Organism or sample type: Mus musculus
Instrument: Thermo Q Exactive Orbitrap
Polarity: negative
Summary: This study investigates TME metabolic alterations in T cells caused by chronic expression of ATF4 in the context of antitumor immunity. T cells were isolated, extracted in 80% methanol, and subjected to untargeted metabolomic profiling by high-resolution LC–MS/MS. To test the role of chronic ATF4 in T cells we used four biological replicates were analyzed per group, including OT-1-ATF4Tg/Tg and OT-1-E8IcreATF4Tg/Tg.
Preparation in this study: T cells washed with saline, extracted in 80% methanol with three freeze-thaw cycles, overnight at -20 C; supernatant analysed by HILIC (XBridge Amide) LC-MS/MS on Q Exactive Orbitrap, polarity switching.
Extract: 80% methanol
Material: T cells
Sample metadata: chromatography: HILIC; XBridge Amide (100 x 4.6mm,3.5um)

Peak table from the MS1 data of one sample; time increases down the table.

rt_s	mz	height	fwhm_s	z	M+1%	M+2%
1208	89.0024	2.1e5	12	-	-	-
1208	130.0978	3.6e4	24	-	-	-
1208	155.0826	3.2e4	21	-	-	-
1210	179.0561	1.2e5	278	-	-	-
1210	147.0299	1.1e5	39	-	-	-
1210	85.0299	4.4e4	28	-	-	-
1210	176.1193	2.7e4	43	-	-	-
1211	111.0087	1.4e5	7	-	-	-
1211	130.1057	3.8e4	50	-	-	-
1211	158.9949	3.3e4	14	-	-	-
1211	60.0198	2.9e4	12	-	-	-
1213	89.0346	1.4e5	14	-	-	-
1213	119.0497	3.2e4	74	-	-	-
1213	135.0270	2.7e4	15	-	-	-
1215	89.0275	4.2e5	29	-	-	-
1217	187.0014	1.4e5	169	-	-	-
1217	129.0514	8.4e4	67	-	-	-
1217	119.1712	8.1e4	55	-	-	-
1217	103.0035	4.4e4	36	-	-	-
1218	98.9668	3.4e5	210	-	-	-
1218	119.0705	4.2e4	69	-	-	-
1218	176.9360	3.2e4	29	-	-	-
1218	128.9035	2.9e4	48	-	-	-
1220	194.9465	1.8e5	16	-	-	-
1220	178.9728	1.2e5	14	-	-	-
1220	129.0608	9.9e4	233	-	-	-
1220	78.9593	8.0e4	14	-	-	-
1220	90.0306	4.8e4	17	-	-	-
1220	129.0959	3.8e4	52	-	-	-
1220	174.9469	2.8e4	22	-	-	-
1222	217.0029	1.8e5	26	-	-	-
1222	134.8946	1.1e5	17	-	-	-
1222	203.0230	7.7e4	36	-	-	-
1222	202.0258	5.9e4	28	-	-	-
1222	174.9925	3.2e4	48	-	-	-
1222	190.0179	3.1e4	29	-	-	-
1222	131.0782	3.1e4	50	-	-	-
1222	99.0087	2.7e4	48	-	-	-
1224	129.0509	9.9e4	73	-	-	-
1224	131.0670	8.5e4	12	-	-	-
1225	98.9718	3.5e4	17	-	-	-
1225	174.9537	2.9e4	17	-	-	-
1227	89.0025	2.0e5	9	-	-	-
1227	119.0308	1.0e5	43	-	-	-
1227	149.0454	3.5e4	19	-	-	-
1227	90.0306	2.9e4	12	-	-	-
1227	276.9495	2.6e4	31	-	-	-
1229	88.9360	3.0e5	33	-	-	-
1229	89.0364	5.3e4	24	-	-	-
1232	89.0152	1.2e5	38	-	-	-
1236	130.0825	1.6e5	50	-	-	-
1236	89.0025	1.5e5	9	-	-	-
1236	129.0516	9.3e4	10	-	-	-
1236	129.0949	4.2e4	43	-	-	-
1236	221.1029	2.7e4	35	-	-	-
1237	130.2441	4.5e4	14	-	-	-
1241	131.1125	3.0e4	38	-	-	-
1243	131.0349	1.8e5	17	-	-	-
1243	90.0306	3.6e4	17	-	-	-
1243	173.1183	3.4e4	31	-	-	-
1244	116.0759	4.1e4	31	-	-	-
1244	194.9058	3.2e4	61	-	-	-
1246	144.0302	2.8e4	21	-	-	-
1249	89.0015	1.7e5	21	-	-	-
1249	119.0308	1.1e5	54	-	-	-
1249	89.0151	9.4e4	16	-	-	-
1249	131.0754	6.4e4	81	-	-	-
1249	131.0661	6.2e4	16	-	-	-
1249	119.0000	4.6e4	54	-	-	-
1251	89.0023	1.6e5	17	-	-	-
1253	88.9364	2.1e5	19	-	-	-
1253	130.0832	1.4e5	19	-	-	-
1253	129.0517	1.1e5	26	-	-	-
1253	131.0663	8.3e4	33	-	-	-
1258	131.0349	1.5e5	10	-	-	-
1260	119.1714	9.8e4	7	-	-	-
1260	129.9331	5.7e4	14	-	-	-
1260	128.9034	4.5e4	23	-	-	-
1260	130.9153	3.9e4	19	-	-	-
1262	89.1128	3.3e5	17	-	-	-
1262	130.2430	1.1e5	16	-	-	-
1262	129.2097	8.1e4	16	-	-	-
1262	89.0341	7.0e4	16	-	-	-
1262	131.2289	6.5e4	16	-	-	-
1262	88.8486	4.6e4	5	-	-	-
1263	89.0472	1.4e5	33	-	-	-
1263	129.0194	9.9e4	23	-	-	-
1263	130.1268	4.4e4	72	-	-	-
1267	75.0089	4.8e5	12	-	-	-
1267	145.0509	9.1e4	42	-	-	-
1269	89.0025	1.6e5	38	-	-	-
1269	119.0000	5.1e4	14	-	-	-
1270	119.0306	1.1e5	40	-	-	-
1272	131.1124	2.6e4	37	-	-	-
1274	116.0759	3.9e4	19	-	-	-
1277	129.0588	1.7e5	12	-	-	-
1277	129.0620	7.1e4	28	-	-	-
1277	89.0338	6.3e4	7	-	-	-
1277	130.1280	3.7e4	37	-	-	-
1281	131.0662	5.6e4	76	-	-	-
1283	89.0338	7.3e4	19	-	-	-
1283	119.0706	4.6e4	32	-	-	-
1284	129.0194	8.1e4	17	-	-	-
1284	131.0762	6.5e4	35	-	-	-
1286	129.0951	3.3e4	58	-	-	-
1288	89.0478	1.3e5	25	-	-	-
1291	129.9331	3.6e4	14	-	-	-
1291	116.0760	3.5e4	56	-	-	-
1291	128.9033	3.1e4	9	-	-	-
1291	130.9153	2.6e4	19	-	-	-
1293	88.9368	1.8e5	11	-	-	-
1295	116.0675	3.3e4	40	-	-	-
1297	92.0346	3.3e5	7	-	-	-
1297	89.0469	1.3e5	18	-	-	-
1298	131.0349	1.3e5	25	-	-	-
1298	119.0308	1.2e5	44	-	-	-
1298	131.0601	6.6e4	24	-	-	-
1298	131.0631	2.8e4	51	-	-	-
1300	130.0511	1.2e5	14	-	-	-
1300	89.0150	8.8e4	32	-	-	-
1300	89.0352	5.3e4	9	-	-	-
1300	129.0961	3.2e4	26	-	-	-
1302	89.0340	5.6e4	12	-	-	-
1305	129.0194	1.0e5	42	-	-	-
1305	252.9783	3.0e4	100	-	-	-
1307	89.0016	1.2e5	28	-	-	-
1309	131.0765	5.9e4	53	-	-	-
1309	187.0419	3.9e4	26	-	-	-
1311	89.0471	1.4e5	44	-	-	-
1311	60.0196	3.0e4	25	-	-	-
1314	130.0510	1.2e5	28	-	-	-
1314	129.0513	7.2e4	44	-	-	-
1316	89.1130	2.2e5	12	-	-	-
1316	131.0602	6.2e4	78	-	-	-
1318	89.1126	2.9e5	16	-	-	-
1318	88.9361	2.3e5	16	-	-	-
1318	119.1708	1.3e5	9	-	-	-
1318	118.8981	9.8e4	14	-	-	-
1318	145.0508	8.9e4	18	-	-	-
1318	130.0824	8.0e4	30	-	-	-
1318	128.9013	5.7e4	12	-	-	-
1318	130.9132	5.0e4	12	-	-	-
1321	119.0421	3.1e4	86	-	-	-
1323	89.0341	6.8e4	27	-	-	-
1325	145.0507	6.5e4	12	-	-	-
1327	89.0018	1.2e5	30	-	-	-
1327	118.9996	5.6e4	34	-	-	-
1328	131.0350	1.1e5	28	-	-	-
1330	119.0308	1.4e5	42	-	-	-
1330	89.0478	9.4e4	34	-	-	-
1332	130.1280	2.6e4	18	-	-	-
1334	119.0441	2.6e4	46	-	-	-
1337	75.0089	3.8e5	21	-	-	-
1337	92.0346	2.7e5	12	-	-	-
1337	129.0509	6.3e4	37	-	-	-
1337	129.0512	6.2e4	41	-	-	-
1337	119.0706	4.8e4	18	-	-	-
1339	119.0307	1.3e5	21	-	-	-
1339	119.1718	7.1e4	20	-	-	-
1339	118.8994	5.8e4	27	-	-	-
1339	89.0149	5.5e4	34	-	-	-
1339	119.0489	3.3e4	30	-	-	-
1341	88.9372	1.0e5	14	-	-	-
1341	129.0195	7.6e4	27	-	-	-
1341	130.2441	3.1e4	18	-	-	-
1341	131.2298	2.7e4	12	-	-	-
1342	89.0027	9.5e4	37	-	-	-
1342	89.0159	6.1e4	9	-	-	-
1342	119.0506	3.3e4	19	-	-	-
1348	88.9358	7.2e4	14	-	-	-
1350	119.0307	1.3e5	41	-	-	-
1350	89.0149	6.2e4	12	-	-	-
1350	145.0509	4.9e4	96	-	-	-
1350	131.0662	4.7e4	16	-	-	-
1351	92.0346	2.1e5	9	-	-	-
1353	129.0517	5.3e4	23	-	-	-
1357	87.0090	4.6e5	13	-	-	-
1357	75.0089	3.3e5	23	-	-	-
1357	92.0346	2.3e5	23	-	-	-
1357	118.8981	7.7e4	32	-	-	-
1357	131.0766	5.3e4	61	-	-	-
1357	131.0841	3.2e4	138	-	-	-
1357	129.2089	3.1e4	32	-	-	-
1357	130.9133	2.6e4	39	-	-	-
1360	119.1710	9.5e4	29	-	-	-
1360	130.2428	4.1e4	39	-	-	-
1362	89.0220	1.8e5	39	-	-	-
1362	89.0472	9.5e4	16	-	-	-
1362	130.0827	7.0e4	44	-	-	-
1362	89.0339	4.3e4	20	-	-	-
1364	88.9368	1.1e5	9	-	-	-
1364	130.0510	9.4e4	30	-	-	-
1367	129.0193	7.7e4	7	-	-	-
1369	115.0401	4.9e5	11	-	-	-
1369	87.0090	4.2e5	18	-	-	-
1369	119.0175	6.1e4	43	-	-	-
1369	89.0363	3.0e4	11	-	-	-
1371	60.9930	1.7e5	129	-	-	-
1371	89.0462	5.0e4	20	-	-	-
1371	129.2099	3.7e4	27	-	-	-
1373	89.0341	5.2e4	16	-	-	-
1373	119.0502	3.9e4	12	-	-	-
1375	119.0706	5.4e4	16	-	-	-
1376	130.0826	6.0e4	64	-	-	-
1376	89.0181	4.0e4	7	-	-	-
1380	119.0307	1.5e5	36	-	-	-
1380	89.0025	8.3e4	23	-	-	-
1380	119.0006	6.3e4	20	-	-	-
1380	89.0152	4.9e4	16	-	-	-
1385	119.0310	1.4e5	37	-	-	-
1389	119.1711	9.0e4	11	-	-	-
1389	119.0694	6.1e4	36	-	-	-
1389	130.2431	3.6e4	27	-	-	-
1391	119.0181	5.3e4	9	-	-	-
1396	119.0174	5.3e4	16	-	-	-
1398	87.0090	3.9e5	32	-	-	-
1398	118.8999	4.7e4	16	-	-	-
1401	130.0511	8.8e4	20	-	-	-
1403	131.0668	4.0e4	45	-	-	-
1407	119.0197	4.3e4	23	-	-	-
1410	129.0513	5.5e4	39	-	-	-
1410	116.0683	2.7e4	54	-	-	-
1412	130.0510	8.1e4	7	-	-	-
1416	89.0473	7.4e4	48	-	-	-
1417	92.0346	1.5e5	12	-	-	-
1417	119.0305	1.4e5	32	-	-	-
1417	130.0827	6.7e4	75	-	-	-
1423	129.0194	7.6e4	55	-	-	-
1423	131.0601	3.6e4	16	-	-	-
1424	89.1131	8.7e4	11	-	-	-
1434	89.0025	6.9e4	18	-	-	-
1434	119.0175	5.4e4	22	-	-	-
1435	119.0709	5.6e4	25	-	-	-
1435	89.0478	5.0e4	13	-	-	-
1439	119.0498	3.6e4	16	-	-	-
1439	89.0344	3.4e4	23	-	-	-
1442	119.0007	6.4e4	16	-	-	-
1446	119.1719	9.1e4	18	-	-	-
1446	88.9370	7.0e4	11	-	-	-
1448	119.0308	1.6e5	54	-	-	-
1452	87.0090	3.3e5	20	-	-	-
1452	129.0194	7.0e4	23	-	-	-
1452	89.0153	4.4e4	16	-	-	-
1453	130.0510	7.6e4	59	-	-	-
1455	60.9930	2.6e5	79	-	-	-
1457	88.9363	7.9e4	9	-	-	-
1457	119.0173	5.8e4	9	-	-	-
1457	114.9802	2.6e4	41	-	-	-
1462	98.9667	3.3e5	16	-	-	-
1464	119.0313	1.0e5	16	-	-	-
1473	98.9667	3.7e5	7	-	-	-
1475	60.9929	3.0e5	14	-	-	-
1475	158.9701	3.3e4	77	-	-	-
1477	94.9806	2.3e5	95	-	-	-
1477	119.0177	5.8e4	40	-	-	-
1478	119.0304	2.5e5	18	-	-	-
1478	232.9789	1.2e5	32	-	-	-
1478	220.9709	1.1e5	19	-	-	-
1478	166.9837	1.1e5	266	-	-	-
1478	227.0048	9.5e4	267	-	-	-
1478	222.9678	4.6e4	19	-	-	-
1478	154.9952	2.7e4	18	-	-	-
1478	116.0673	2.6e4	27	-	-	-
1480	119.1718	1.6e5	12	-	-	-
1480	157.0056	4.4e4	32	-	-	-
1482	87.0090	3.2e5	30	-	-	-
1482	119.0177	8.1e4	25	-	-	-
1484	391.0210	1.1e5	14	-	-	-
1484	119.0289	1.0e5	11	-	-	-
1484	232.9245	3.6e4	18	-	-	-
1486	115.0401	3.9e5	54	-	-	-
1486	291.0271	1.5e5	14	-	-	-
1486	119.0694	9.9e4	7	-	-	-
1487	118.9995	9.9e4	18	-	-	-
1491	61.9882	2.3e5	23	-	-	-
1494	87.0090	4.2e5	9	-	-	-
